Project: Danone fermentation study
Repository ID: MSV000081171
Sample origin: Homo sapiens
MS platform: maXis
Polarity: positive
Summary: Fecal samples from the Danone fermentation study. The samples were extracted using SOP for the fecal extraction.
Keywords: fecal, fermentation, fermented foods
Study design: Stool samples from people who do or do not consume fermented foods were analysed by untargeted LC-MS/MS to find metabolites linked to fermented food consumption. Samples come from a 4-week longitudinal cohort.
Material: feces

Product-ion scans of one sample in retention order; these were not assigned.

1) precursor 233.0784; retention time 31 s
strong (>30%): 233.076
medium (5-30%): 141.038 149.023 155.065 173.019 178.998 192.044 200.035 209.032 215.022 215.089 221.076 223.018
weak (<5%): 186.995 194.994 207.101 212.922 228.023

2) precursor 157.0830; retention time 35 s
strong (>30%): 157.084
medium (5-30%): 74.998 90.014 97.067 99.043 102.968 106.992 115.044 135.972 152.984 154.051

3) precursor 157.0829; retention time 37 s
strong (>30%): 157.083
medium (5-30%): 97.027 99.039 111.083 139.072 139.955
weak (<5%): 83.050 100.024 106.990 109.064 110.008 114.030 115.963 127.008 128.018 134.997 139.040 145.042 152.996

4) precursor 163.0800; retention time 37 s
strong (>30%): 85.065 105.034 116.031
medium (5-30%): 95.049 117.978 121.027 124.014 127.078 139.979

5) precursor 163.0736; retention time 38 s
strong (>30%): 105.034 163.076
medium (5-30%): 106.036 121.086 137.989 140.024 156.960

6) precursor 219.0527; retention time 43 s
strong (>30%): 105.033 195.053 197.012 215.021
medium (5-30%): 106.038 110.095 110.880 112.990 114.999 129.024 130.999 143.994 153.937 165.085 167.993 172.043 173.052 174.096 183.100 185.079 189.046 191.062 195.084 196.043 198.019 204.024 204.053 207.018 208.794 209.056 211.084 213.961 217.047 217.109

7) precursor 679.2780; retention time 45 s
strong (>30%): 337.105 365.136
medium (5-30%): 338.109 366.141
weak (<5%): 275.971 337.027 367.148 432.103 633.638

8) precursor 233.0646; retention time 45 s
strong (>30%): 88.022 105.034 144.045 155.067 157.999 160.992 184.045 187.026 197.016 204.021 207.022 208.049 209.032 215.022 215.065 215.127 219.071 226.932

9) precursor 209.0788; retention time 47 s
strong (>30%): 209.076
medium (5-30%): 84.078 105.035 122.098 129.038 139.053 143.016 145.063 146.058 147.057 149.064 158.981 162.054 162.970 167.138 177.042 181.103 184.968 187.085 190.050 191.055 193.158 195.023 195.969 197.095 204.978
weak (<5%): 111.981 123.043 156.995 189.088 199.047

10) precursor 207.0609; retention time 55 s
strong (>30%): 207.062
medium (5-30%): 105.034 121.103 131.057 132.952 162.005 183.066 189.072 195.047 197.016 200.067 204.765

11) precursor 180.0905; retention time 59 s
strong (>30%): 171.086 180.091
medium (5-30%): 105.033 125.094 127.055 139.010 143.098 144.061 144.111 145.029 149.024 151.073 151.107 155.029 162.081 163.070 165.040 166.859 168.063
weak (<5%): 119.033 129.020 151.033 162.029

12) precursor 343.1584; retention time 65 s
strong (>30%): 163.075
medium (5-30%): 105.034 164.080 183.099
weak (<5%): 109.027 121.022 137.029 163.024 163.134 180.982 181.089 189.870 197.812 201.107 214.061 215.019 225.100 232.090 239.015 239.107 240.052 240.124 250.153 269.078 282.993 283.027 289.054 293.120 303.117 309.148 309.200 325.014 327.886 341.136 341.280

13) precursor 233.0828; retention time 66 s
strong (>30%): 105.034 215.026
medium (5-30%): 131.076 135.937 136.073 155.016 155.930 163.074 165.028 177.151 178.999 186.094 200.207 209.062 218.069 225.932 228.961 230.000

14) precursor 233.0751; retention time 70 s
strong (>30%): 233.077
medium (5-30%): 75.024 105.029 125.044 160.096 166.057 179.059 196.987 209.757 209.954 215.007 215.031 215.077 216.025 220.070
weak (<5%): 137.057 160.977 163.081 179.002 200.042 203.942

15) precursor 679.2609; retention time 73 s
strong (>30%): 337.105 365.138
medium (5-30%): 338.109 366.139 367.139
weak (<5%): 121.027 160.996 245.886 386.034 520.016 529.938 548.635 572.886 609.298

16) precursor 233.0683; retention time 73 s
strong (>30%): 91.903 105.033 109.066 179.000 195.064 209.067 215.017 223.137
medium (5-30%): 95.048 106.042 160.992 173.124 191.064 201.045 211.057 214.983

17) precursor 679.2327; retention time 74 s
strong (>30%): 337.106 365.135 366.138
medium (5-30%): 339.109
weak (<5%): 163.081 337.046 338.111 367.146 453.437 472.317 501.710 511.762 536.080 546.390 561.838 607.889 622.092 676.136

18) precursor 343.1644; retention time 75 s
strong (>30%): 163.075
medium (5-30%): 105.034 164.079
weak (<5%): 129.053 132.101 136.929 151.025 155.956 164.986 165.077 176.003 181.077 182.098 254.005 274.033 283.153 291.109 295.007 295.145 314.164 331.141

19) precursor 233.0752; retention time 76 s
strong (>30%): 105.035 233.075
medium (5-30%): 99.073 137.056 143.070 147.038 165.984 189.072 191.921 196.986 198.032 200.020 205.987 216.091 218.037 220.025 227.965

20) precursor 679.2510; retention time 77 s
strong (>30%): 337.103 365.134
medium (5-30%): 338.109 366.138
weak (<5%): 183.823 195.077 296.237 309.667 339.134 358.234 365.054 367.152 387.951 404.008 482.985 505.057 522.972 531.007 555.540

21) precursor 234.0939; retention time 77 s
strong (>30%): 99.026 120.060 143.096 146.061 155.072 175.121 188.924 198.061 205.944 209.064 209.782 215.022 216.062
medium (5-30%): 180.951 191.038

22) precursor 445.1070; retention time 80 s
strong (>30%): 445.109
medium (5-30%): 81.068 166.070 197.012 213.046 215.023 224.081 232.057 233.077 263.024 276.867 281.010 283.063 292.092 314.075 332.104 334.095 337.108 347.958 348.063 348.116 366.045 369.826 371.155 402.918 426.103 439.958 443.016 443.264
weak (<5%): 101.067 257.064 283.117

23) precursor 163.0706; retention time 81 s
strong (>30%): 105.033
medium (5-30%): 91.052 94.076 123.087 130.048 135.011 152.036 160.058

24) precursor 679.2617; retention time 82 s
strong (>30%): 337.105 365.137
medium (5-30%): 338.114 366.137
weak (<5%): 268.289 337.060 339.107 367.145 477.949

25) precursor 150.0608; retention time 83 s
strong (>30%): 105.034 150.061
medium (5-30%): 106.035 106.956 118.051 122.013 122.094 127.052 128.015 135.049 137.058 146.992

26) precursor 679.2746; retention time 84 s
strong (>30%): 337.105 365.137
medium (5-30%): 338.107 366.142
weak (<5%): 248.095 270.057 274.759 285.056 309.949 367.134 374.926 386.012 391.083 479.051 557.732 579.992

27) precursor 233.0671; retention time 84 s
strong (>30%): 105.032 120.084 160.993 209.041 209.061 215.023 218.070
medium (5-30%): 159.999 163.078 182.041 203.020 217.020 228.948

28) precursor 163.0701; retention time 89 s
strong (>30%): 105.035 163.074
medium (5-30%): 106.037 117.039 131.027 132.962 139.983 140.041 141.097 149.044 149.062 152.048 157.018

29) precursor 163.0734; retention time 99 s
strong (>30%): 163.073
medium (5-30%): 83.051 105.034 106.035 113.970 116.050 118.045 123.080 133.051 139.007 139.036 139.983 148.044
weak (<5%): 119.042

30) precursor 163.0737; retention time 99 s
strong (>30%): 105.032 163.075
medium (5-30%): 83.011 108.953 132.010 136.954 144.047 145.043 155.038 160.062
